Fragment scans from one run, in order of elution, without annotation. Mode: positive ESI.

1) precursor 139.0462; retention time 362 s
139.046 : 100
111.060 : 13
109.046 : 10
120.003 : 8
107.032 : 8
117.924 : 8
80.922 : 7
78.996 : 6
97.048 : 6
121.004 : 6

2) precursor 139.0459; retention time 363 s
139.045 : 100
121.040 : 18
97.985 : 11
109.044 : 11
120.011 : 8
112.002 : 7
124.027 : 7
111.024 : 6
116.941 : 6

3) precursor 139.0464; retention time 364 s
139.046 : 100
121.041 : 24
111.058 : 9
95.017 : 7
122.004 : 7
108.035 : 5
122.026 : 4

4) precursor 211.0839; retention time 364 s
211.084 : 100
86.071 : 18
183.097 : 12
98.031 : 9
154.031 : 6
138.088 : 3
194.059 : 3
137.036 : 2
168.099 : 2
113.004 : 2

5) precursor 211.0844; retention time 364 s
211.084 : 100
86.071 : 16
98.033 : 7
183.097 : 5
138.089 : 3
154.032 : 3
114.054 : 3
113.037 : 2
184.103 : 2
139.093 : 1

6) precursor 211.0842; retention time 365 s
211.085 : 100
86.071 : 13
154.030 : 5
183.095 : 5
155.107 : 4
98.031 : 3
128.100 : 2
114.059 : 2
195.082 : 2
138.089 : 2

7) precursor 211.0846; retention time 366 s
211.085 : 100
86.072 : 13
98.032 : 4
154.029 : 4
114.061 : 3
183.096 : 2
138.087 : 2
194.066 : 2
183.117 : 2
186.918 : 1

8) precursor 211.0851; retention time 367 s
211.085 : 100
86.070 : 16
154.030 : 11
98.032 : 7
184.102 : 5
183.098 : 3
138.089 : 3
155.110 : 3
114.058 : 3
165.102 : 2

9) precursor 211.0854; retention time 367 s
211.085 : 100
86.072 : 15
98.031 : 11
154.023 : 3
184.099 : 2
138.087 : 2
183.097 : 2
127.048 : 2
111.996 : 2
183.067 : 2

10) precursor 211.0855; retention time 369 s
211.085 : 100
86.071 : 11
98.033 : 9
154.030 : 7
114.058 : 7
183.095 : 6
138.091 : 4
184.100 : 3
107.055 : 2
141.055 : 2

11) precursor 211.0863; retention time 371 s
211.086 : 100
86.071 : 13
98.033 : 10
114.058 : 8
155.112 : 5
138.089 : 5
154.034 : 4
183.098 : 4
139.092 : 3
183.068 : 2

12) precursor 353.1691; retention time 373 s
353.172 : 100
325.001 : 11
306.989 : 10
157.940 : 10
282.009 : 9
154.027 : 8
331.212 : 8
242.979 : 8
115.025 : 7
294.140 : 7

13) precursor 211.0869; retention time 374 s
211.086 : 100
86.071 : 15
98.036 : 6
154.033 : 6
114.060 : 5
138.084 : 5
153.023 : 4
183.102 : 4
140.104 : 3
84.054 : 2

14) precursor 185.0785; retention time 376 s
185.080 : 100
140.071 : 25
115.933 : 18
157.094 : 16
161.922 : 15
110.927 : 12
141.073 : 10
114.057 : 9
117.947 : 9
142.970 : 9

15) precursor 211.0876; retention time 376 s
211.087 : 100
183.097 : 15
86.072 : 7
154.032 : 7
98.035 : 6
138.094 : 5
178.955 : 3
155.110 : 2
209.072 : 2
84.933 : 2

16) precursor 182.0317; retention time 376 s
182.033 : 100
121.041 : 15
121.005 : 12
155.073 : 12
84.035 : 12
151.032 : 11
164.027 : 11
152.052 : 11
126.059 : 9
136.058 : 9

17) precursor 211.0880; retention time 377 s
211.086 : 100
86.071 : 12
154.031 : 11
98.034 : 10
153.028 : 4
168.112 : 3
138.088 : 3
87.076 : 3
194.994 : 2
114.054 : 2

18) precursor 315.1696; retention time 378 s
203.074 : 100
259.121 : 41
139.074 : 29
121.067 : 23
157.080 : 16
204.074 : 13
185.069 : 11
97.038 : 10
149.057 : 7
260.130 : 7

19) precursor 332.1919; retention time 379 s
259.123 : 100
203.074 : 74
139.074 : 45
121.069 : 22
149.060 : 16
260.127 : 12
97.076 : 10
185.068 : 8
239.171 : 8
315.160 : 8

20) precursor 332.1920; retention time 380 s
259.121 : 100
203.074 : 92
139.074 : 47
167.065 : 26
121.069 : 22
260.120 : 19
157.079 : 14
322.052 : 13
239.050 : 10
147.047 : 9

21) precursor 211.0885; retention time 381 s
211.089 : 100
86.074 : 18
183.099 : 13
154.036 : 11
138.090 : 6
98.032 : 5
127.051 : 2
155.115 : 2
128.037 : 2
189.064 : 2

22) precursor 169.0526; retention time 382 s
169.055 : 100
141.059 : 18
153.940 : 11
152.028 : 10
142.070 : 10
98.034 : 8
138.942 : 6
156.939 : 6

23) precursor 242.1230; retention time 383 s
242.123 : 100
225.100 : 82
141.065 : 22
212.058 : 9
181.052 : 8
86.072 : 7
197.115 : 7
88.015 : 7
169.078 : 7
85.016 : 5

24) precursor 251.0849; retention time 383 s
251.083 : 100
110.041 : 45
195.062 : 16
82.029 : 13
93.025 : 12
178.084 : 12
139.036 : 12
223.092 : 11
160.919 : 9
146.092 : 8

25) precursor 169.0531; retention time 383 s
169.055 : 100
141.067 : 19
114.062 : 13
98.033 : 11
139.049 : 11
154.026 : 11
108.011 : 10
151.084 : 10
83.904 : 8
124.051 : 8

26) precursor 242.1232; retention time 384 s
242.123 : 100
225.098 : 41
113.078 : 33
197.108 : 31
141.065 : 25
225.078 : 19
226.104 : 18
85.021 : 13
152.101 : 13
154.039 : 12

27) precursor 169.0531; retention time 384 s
169.050 : 100
98.033 : 19
100.052 : 13
84.937 : 8
141.065 : 8

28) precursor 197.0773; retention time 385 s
197.077 : 100
169.090 : 11
154.037 : 6
141.099 : 3
98.034 : 3
100.049 : 2
151.083 : 2
169.039 : 2
153.021 : 1
186.035 : 1

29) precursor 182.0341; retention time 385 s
182.035 : 100
138.034 : 24
153.097 : 19
127.088 : 18
155.080 : 15
148.917 : 13
164.026 : 11
152.057 : 11
136.080 : 10
140.028 : 10

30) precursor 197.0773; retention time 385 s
197.078 : 100
169.090 : 11
98.034 : 4
154.033 : 3
120.054 : 3
141.104 : 3
153.043 : 2
152.068 : 2
109.049 : 2
192.865 : 2

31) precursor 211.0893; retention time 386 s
211.090 : 100
86.074 : 20
183.100 : 6
98.033 : 6
154.031 : 5
109.058 : 3
114.066 : 3
138.091 : 3
87.076 : 3
187.026 : 3

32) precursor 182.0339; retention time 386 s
182.034 : 100
164.030 : 25
99.030 : 12
125.929 : 11
97.050 : 8
148.922 : 7
169.015 : 7
111.064 : 6
105.040 : 6
149.908 : 6

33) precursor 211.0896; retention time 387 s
211.090 : 100
98.034 : 17
86.074 : 10
154.035 : 4
138.091 : 3
114.066 : 3
92.996 : 2
196.049 : 2
113.038 : 2
125.042 : 2

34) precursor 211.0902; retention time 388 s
211.090 : 100
86.072 : 19
98.034 : 10
154.036 : 9
114.064 : 7
155.114 : 6
183.104 : 5
167.116 : 4
84.062 : 4
123.048 : 3

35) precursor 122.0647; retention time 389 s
105.042 : 100
122.067 : 31
103.029 : 11
106.920 : 6
98.966 : 6
103.915 : 6

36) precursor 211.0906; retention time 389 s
211.090 : 100
86.074 : 13
114.060 : 6
183.101 : 5
155.116 : 4
154.038 : 3
194.068 : 3
98.039 : 2
84.058 : 2
87.069 : 2

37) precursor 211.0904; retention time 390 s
211.091 : 100
86.074 : 15
98.033 : 11
154.034 : 7
183.103 : 5
114.060 : 4
138.082 : 4
194.068 : 3
136.091 : 2
179.998 : 2

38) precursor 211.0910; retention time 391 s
211.089 : 100
86.074 : 14
98.033 : 9
183.099 : 6
154.033 : 6
138.093 : 4
150.089 : 3
155.040 : 3
194.073 : 2
109.037 : 2

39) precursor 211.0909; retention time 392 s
211.092 : 100
86.073 : 21
98.035 : 7
183.098 : 5
154.037 : 4
114.062 : 4
138.090 : 2
115.065 : 2
193.025 : 2
157.031 : 1

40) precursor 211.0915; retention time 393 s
211.091 : 100
86.074 : 24
98.036 : 10
114.065 : 8
183.110 : 6
138.092 : 4
154.043 : 4
155.117 : 4
112.987 : 2
195.039 : 2

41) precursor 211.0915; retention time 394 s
211.092 : 100
86.074 : 18
183.105 : 10
98.036 : 7
114.062 : 6
138.092 : 2
155.120 : 2
81.050 : 2
154.033 : 2
164.068 : 2

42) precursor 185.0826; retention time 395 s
185.083 : 100
86.075 : 41
116.956 : 18
116.928 : 18
95.005 : 17
182.034 : 15
161.928 : 14
170.033 : 14
170.986 : 14
133.938 : 13

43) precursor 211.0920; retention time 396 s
211.092 : 100
86.074 : 25
183.107 : 13
154.034 : 8
138.093 : 8
114.060 : 6
168.093 : 4
98.034 : 3
110.038 : 3
137.043 : 3

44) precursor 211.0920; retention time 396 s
211.092 : 100
86.073 : 11
183.106 : 9
98.036 : 9
155.042 : 7
154.040 : 5
87.077 : 5
138.092 : 4
209.076 : 3
123.031 : 2

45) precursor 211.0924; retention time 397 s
211.093 : 100
86.075 : 14
154.036 : 7
114.064 : 6
183.106 : 4
155.119 : 3
138.086 : 3
99.067 : 2
98.037 : 2
168.100 : 2

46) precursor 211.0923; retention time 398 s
211.093 : 100
86.074 : 12
98.035 : 8
138.092 : 7
183.103 : 6
154.032 : 6
114.062 : 5
127.053 : 3
87.078 : 2
155.115 : 2

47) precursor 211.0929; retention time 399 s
211.094 : 100
86.074 : 20
183.104 : 8
98.036 : 5
154.035 : 5
184.107 : 5
140.111 : 4
168.094 : 3
155.125 : 3
195.040 : 3

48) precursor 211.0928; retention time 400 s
211.092 : 100
86.074 : 13
183.103 : 11
138.100 : 6
114.065 : 4
154.036 : 4
98.035 : 3
113.044 : 2
154.053 : 2
165.106 : 2

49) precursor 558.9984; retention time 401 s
558.998 : 100
223.015 : 4
355.987 : 4
373.010 : 4
224.994 : 3
356.992 : 3
226.986 : 2
299.008 : 2
354.974 : 2
360.106 : 2

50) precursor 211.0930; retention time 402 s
211.094 : 100
86.075 : 35
154.038 : 16
98.036 : 9
153.025 : 5
183.110 : 5
138.096 : 4
166.074 : 3
165.886 : 3
165.006 : 3

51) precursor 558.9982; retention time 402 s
558.997 : 100
373.011 : 11
224.992 : 11
356.980 : 8
360.104 : 7
358.950 : 5
300.992 : 4
374.019 : 4
371.011 : 3
357.988 : 3

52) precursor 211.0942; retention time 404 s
211.095 : 100
86.075 : 17
98.034 : 12
154.035 : 6
138.096 : 5
114.063 : 5
183.101 : 4
196.025 : 2
184.113 : 2
172.075 : 2

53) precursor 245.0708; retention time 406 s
245.071 : 100
120.051 : 31
153.032 : 24
154.036 : 24
124.056 : 21
218.032 : 17
98.038 : 16
222.105 : 14
148.026 : 14
174.955 : 13

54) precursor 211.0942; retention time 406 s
211.095 : 100
86.076 : 14
183.102 : 8
98.037 : 6
155.120 : 4
99.026 : 3
165.094 : 3
127.051 : 3
149.098 : 3
128.059 : 2

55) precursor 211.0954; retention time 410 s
211.095 : 100
86.075 : 18
183.110 : 7
154.037 : 4
165.103 : 3
184.117 : 3
185.120 : 2
152.034 : 2
179.007 : 2
139.090 : 2

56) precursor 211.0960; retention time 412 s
211.096 : 100
86.075 : 20
98.035 : 11
138.093 : 8
154.036 : 7
87.079 : 7
114.065 : 6
183.109 : 4
149.024 : 4
110.063 : 3

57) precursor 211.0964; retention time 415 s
211.097 : 100
86.076 : 15
183.106 : 12
98.038 : 12
154.038 : 8
153.026 : 6
138.093 : 5
114.062 : 4
194.073 : 3
98.022 : 3

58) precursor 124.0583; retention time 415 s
124.058 : 100
84.941 : 11
79.035 : 9
101.922 : 6

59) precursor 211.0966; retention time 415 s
211.097 : 100
86.076 : 15
98.036 : 6
183.107 : 6
154.043 : 4
114.064 : 4
138.096 : 3
155.122 : 2
99.069 : 2
87.077 : 1

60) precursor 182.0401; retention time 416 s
182.040 : 100
164.029 : 35
135.038 : 14
123.066 : 14
85.055 : 13
163.026 : 13
111.016 : 12
112.067 : 12
138.097 : 12
155.047 : 10

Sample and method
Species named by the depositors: Escherichia coli
Mass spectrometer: maXis 4G
Study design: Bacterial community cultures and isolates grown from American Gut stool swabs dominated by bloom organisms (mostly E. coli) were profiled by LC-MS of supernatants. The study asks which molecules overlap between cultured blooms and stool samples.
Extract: solid-phase extraction, methanol eluate
Medium: tryptic soy broth
Material: culture supernatant
Title: AMG Bloom Attack
Repository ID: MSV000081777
